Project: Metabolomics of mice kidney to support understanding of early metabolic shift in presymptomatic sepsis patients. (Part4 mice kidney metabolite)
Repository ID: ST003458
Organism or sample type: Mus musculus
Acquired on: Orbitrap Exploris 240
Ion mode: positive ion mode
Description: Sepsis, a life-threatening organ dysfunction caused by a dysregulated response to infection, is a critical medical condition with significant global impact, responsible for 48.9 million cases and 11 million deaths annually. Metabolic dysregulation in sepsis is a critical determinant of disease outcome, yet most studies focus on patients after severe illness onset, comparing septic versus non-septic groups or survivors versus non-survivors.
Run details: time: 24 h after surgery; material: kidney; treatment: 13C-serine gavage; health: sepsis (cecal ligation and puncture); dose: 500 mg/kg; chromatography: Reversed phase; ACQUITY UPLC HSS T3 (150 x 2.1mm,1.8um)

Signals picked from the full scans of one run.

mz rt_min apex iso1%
269.159 5.80 4.0e5 -
598.307 5.80 3.9e5 56
516.755 5.82 2.8e6 43
333.156 5.82 9.5e5 -
542.337 5.82 9.1e5 88
240.079 5.82 6.6e5 -
259.105 5.82 5.8e5 -
388.219 5.82 4.6e5 -
544.320 5.82 4.6e5 -
446.297 5.82 3.8e5 -
179.070 5.83 2.6e6 -
618.365 5.83 1.6e6 98
437.251 5.83 1.5e6 19
544.255 5.83 1.3e6 -
569.797 5.83 1.2e6 73
353.179 5.83 9.2e5 -
272.202 5.83 7.8e5 -
136.076 5.83 7.5e5 -
477.754 5.83 6.9e5 -
350.174 5.83 6.3e5 -
629.843 5.83 6.0e5 72
104.053 5.83 5.5e5 -
526.262 5.83 5.5e5 50
640.871 5.83 4.0e5 -
579.636 5.83 4.0e5 -
206.139 5.83 3.9e5 -
404.193 5.84 2.1e6 22
288.192 5.84 2.1e6 13
297.145 5.84 1.9e6 -
550.657 5.84 1.9e6 77
360.213 5.84 1.7e6 -
430.278 5.84 1.3e6 22
340.150 5.84 8.7e5 -
562.789 5.84 8.7e5 58
221.170 5.84 8.4e5 -
104.071 5.84 8.0e5 -
362.132 5.84 5.8e5 -
365.234 5.84 5.6e5 -
402.271 5.84 5.1e5 -
414.253 5.84 4.5e5 -
247.129 5.85 1.7e6 -
372.224 5.85 1.4e6 38
143.118 5.85 1.3e6 -
466.235 5.85 1.2e6 66
861.432 5.85 9.9e5 -
497.772 5.85 8.8e5 53
265.195 5.85 8.6e5 28
361.207 5.85 7.2e5 -
211.105 5.85 6.5e5 -
324.156 5.85 6.4e5 -
476.266 5.85 6.0e5 -
743.442 5.85 5.9e5 -
344.125 5.85 5.2e5 -
520.276 5.85 4.8e5 58
171.113 5.85 4.4e5 -
473.272 5.85 4.1e5 -
416.287 5.86 2.3e6 20
120.081 5.86 2.0e6 8
501.314 5.86 1.7e6 -
568.809 5.86 1.7e6 55
523.257 5.86 1.6e6 61
322.143 5.86 1.6e6 -
373.256 5.86 1.5e6 -
549.309 5.86 1.3e6 61
614.830 5.86 1.0e6 73
425.239 5.86 9.7e5 -
642.044 5.86 9.7e5 109
345.212 5.86 9.7e5 -
597.372 5.86 8.9e5 -
478.251 5.86 8.9e5 -
245.090 5.86 8.0e5 -
544.765 5.86 7.5e5 70
513.643 5.86 5.9e5 101
382.245 5.86 5.4e5 -
529.382 5.86 4.4e5 -
480.968 5.86 4.0e5 59
157.133 5.87 2.9e6 -
427.253 5.87 2.3e6 45
274.176 5.87 1.9e6 14
299.190 5.87 1.9e6 -
185.128 5.87 1.6e6 -
469.277 5.87 1.0e6 -
477.772 5.87 8.8e5 62
423.235 5.87 7.8e5 -
373.244 5.87 7.1e5 -
500.233 5.87 6.6e5 -
608.692 5.87 5.6e5 87
320.164 5.87 5.6e5 -
303.064 5.87 5.5e5 -
241.095 5.87 5.3e5 -
204.136 5.87 4.7e5 -
296.158 5.87 4.6e5 -
638.011 5.87 4.3e5 82
584.339 5.88 1.1e6 110
401.287 5.88 1.1e6 16
87.044 5.88 8.6e5 -
559.345 5.88 7.0e5 43
432.282 5.88 6.1e5 -
550.807 5.88 6.0e5 71
483.293 5.88 5.9e5 -
